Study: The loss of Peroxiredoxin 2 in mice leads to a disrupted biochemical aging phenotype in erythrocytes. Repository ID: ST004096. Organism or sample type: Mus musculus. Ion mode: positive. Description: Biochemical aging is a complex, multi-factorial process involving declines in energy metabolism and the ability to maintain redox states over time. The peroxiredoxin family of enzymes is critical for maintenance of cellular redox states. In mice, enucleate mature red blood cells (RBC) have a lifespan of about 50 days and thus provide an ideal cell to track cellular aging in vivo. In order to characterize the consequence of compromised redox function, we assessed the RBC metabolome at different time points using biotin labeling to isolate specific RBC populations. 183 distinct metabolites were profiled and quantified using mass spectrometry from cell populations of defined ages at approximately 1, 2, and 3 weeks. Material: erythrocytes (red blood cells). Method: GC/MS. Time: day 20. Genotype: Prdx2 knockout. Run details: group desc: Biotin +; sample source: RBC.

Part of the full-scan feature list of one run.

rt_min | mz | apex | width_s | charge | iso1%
3.53 | 151.2 | 2.0e5 | 1 | - | -
3.53 | 205.9 | 1.2e5 | 3 | - | -
3.53 | 135.1 | 7.0e4 | 1 | - | -
3.53 | 117.0 | 1.0e5 | 2 | - | -
3.53 | 242.2 | 6.3e4 | 4 | - | -
3.54 | 78.2 | 2.3e5 | 1 | - | -
3.54 | 169.3 | 1.3e5 | 1 | - | -
3.54 | 63.3 | 7.5e4 | 1 | - | -
3.54 | 205.1 | 5.9e4 | 2 | - | -
3.54 | 125.1 | 7.0e4 | 2 | - | -
3.54 | 140.5 | 2.1e5 | 2 | - | -
3.54 | 139.7 | 1.8e5 | 2 | - | -
3.54 | 67.1 | 1.1e5 | 3 | - | -
3.54 | 132.5 | 7.9e4 | 2 | - | -
3.54 | 66.0 | 7.4e4 | 2 | - | -
3.55 | 174.2 | 2.2e5 | 1 | - | -
3.55 | 53.1 | 1.8e5 | 1 | - | -
3.55 | 127.7 | 1.8e5 | 2 | - | -
3.55 | 96.1 | 1.8e5 | 3 | - | -
3.55 | 88.1 | 1.7e5 | 1 | 1 | 13
3.55 | 154.3 | 1.5e5 | 2 | - | -
3.55 | 127.2 | 1.5e5 | 2 | - | -
3.55 | 126.1 | 1.4e5 | 1 | - | -
3.55 | 82.1 | 1.3e5 | 1 | - | -
3.55 | 131.1 | 1.3e5 | 3 | - | -
3.55 | 79.1 | 1.2e5 | 3 | - | -
3.55 | 112.1 | 1.1e5 | 1 | - | -
3.55 | 81.1 | 9.1e4 | 2 | - | -
3.55 | 95.0 | 6.5e4 | 1 | - | -
3.55 | 221.2 | 6.1e4 | 4 | 1 | 16
3.55 | 83.2 | 1.7e5 | 2 | - | -
3.55 | 97.3 | 1.6e5 | 2 | - | -
3.57 | 189.6 | 8.4e4 | 2 | - | -
3.57 | 206.6 | 1.4e5 | 2 | - | -
3.57 | 187.6 | 1.4e5 | 2 | - | -
3.57 | 66.1 | 1.0e5 | 1 | - | -
3.57 | 91.1 | 8.3e4 | 1 | - | -
3.57 | 205.5 | 5.7e4 | 2 | - | -
3.59 | 119.8 | 1.6e5 | 2 | - | -
3.59 | 265.1 | 6.5e4 | 6 | - | -
3.59 | 149.1 | 7.5e4 | 2 | - | -
3.59 | 242.1 | 7.1e4 | 4 | - | -
3.60 | 148.1 | 1.6e5 | 1 | - | -
3.61 | 145.7 | 7.6e4 | 2 | - | -
3.61 | 194.4 | 5.8e4 | 1 | - | -
3.61 | 206.0 | 5.8e4 | 3 | - | -
3.62 | 117.1 | 9.3e4 | 2 | - | -
3.63 | 120.0 | 2.0e5 | 6 | - | -
3.63 | 129.1 | 1.3e5 | 2 | - | -
3.63 | 119.2 | 5.8e4 | 3 | - | -
3.64 | 67.1 | 6.7e4 | 1 | - | -
3.64 | 68.5 | 6.7e4 | 2 | - | -
3.64 | 145.2 | 1.1e5 | 5 | - | -
3.65 | 52.1 | 7.0e4 | 1 | - | -
3.65 | 119.7 | 1.3e5 | 3 | - | -
3.65 | 283.2 | 6.2e4 | 1 | - | -
3.66 | 57.1 | 1.9e5 | 3 | - | -
3.66 | 101.2 | 8.3e4 | 2 | - | -
3.66 | 173.1 | 2.1e5 | 1 | - | -
3.66 | 128.8 | 1.8e5 | 2 | - | -
3.66 | 157.3 | 1.3e5 | 1 | - | -
3.66 | 117.0 | 1.2e5 | 1 | - | -
3.66 | 85.1 | 1.1e5 | 2 | - | -
3.66 | 54.2 | 7.8e4 | 2 | - | -
3.66 | 114.1 | 6.8e4 | 2 | - | -
3.67 | 157.6 | 2.1e5 | 2 | - | -
3.67 | 128.1 | 1.3e5 | 2 | - | -
3.67 | 115.3 | 1.3e5 | 1 | - | -
3.67 | 102.1 | 1.2e5 | 1 | - | -
3.67 | 60.0 | 1.1e5 | 1 | - | -
3.67 | 144.0 | 7.8e4 | 3 | - | -
3.67 | 127.7 | 7.4e4 | 2 | - | -
3.67 | 117.2 | 7.1e4 | 1 | - | -
3.68 | 149.3 | 6.0e4 | 2 | - | -
3.68 | 278.1 | 1.5e5 | 2 | - | -
3.68 | 205.8 | 7.5e4 | 2 | - | -
3.68 | 50.9 | 6.7e4 | 3 | - | -
3.69 | 251.1 | 2.6e5 | 1 | - | -
3.69 | 134.0 | 2.2e5 | 1 | - | -
3.69 | 264.1 | 1.5e5 | 1 | - | -
3.69 | 179.0 | 1.4e5 | 1 | 1 | 14
3.69 | 124.9 | 1.3e5 | 2 | - | -
3.69 | 95.9 | 1.1e5 | 2 | - | -
3.69 | 203.1 | 9.5e4 | 2 | - | -
3.69 | 204.3 | 9.1e4 | 1 | - | -
3.69 | 236.1 | 8.3e4 | 1 | - | -
3.69 | 111.2 | 8.2e4 | 1 | - | -
3.69 | 125.7 | 7.9e4 | 1 | - | -
3.69 | 162.9 | 7.4e4 | 2 | - | -
3.69 | 103.8 | 6.2e4 | 3 | - | -
3.69 | 105.1 | 1.8e5 | 1 | 1 | 13
3.69 | 177.0 | 1.8e5 | 1 | - | -
3.69 | 277.8 | 1.7e5 | 2 | - | -
3.69 | 125.2 | 1.7e5 | 2 | - | -
3.69 | 206.2 | 1.5e5 | 3 | - | -
3.69 | 252.0 | 1.5e5 | 1 | 1 | 20
3.69 | 119.1 | 1.4e5 | 1 | - | -
3.69 | 268.1 | 1.4e5 | 1 | 1 | 26
3.69 | 235.1 | 1.2e5 | 1 | - | -
3.69 | 103.1 | 1.0e5 | 1 | - | -
